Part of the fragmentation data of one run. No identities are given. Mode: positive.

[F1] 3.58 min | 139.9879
116.9718  100
98.0602  11
57.9352  29
50.0179  6

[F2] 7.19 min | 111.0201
97.0095  100
88.0039  78
83.0601  24
70.0650  70

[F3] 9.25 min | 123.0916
123.0916  100
121.4586  2
112.6369  2
111.1937  3
82.0650  3
52.1187  2

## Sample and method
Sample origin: Mus musculus
MS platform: Q Exactive
Extract: 70% methanol
Material: feces
Genotype: Baat knockout
Title: BAAT knockout mouse metabolome
Repository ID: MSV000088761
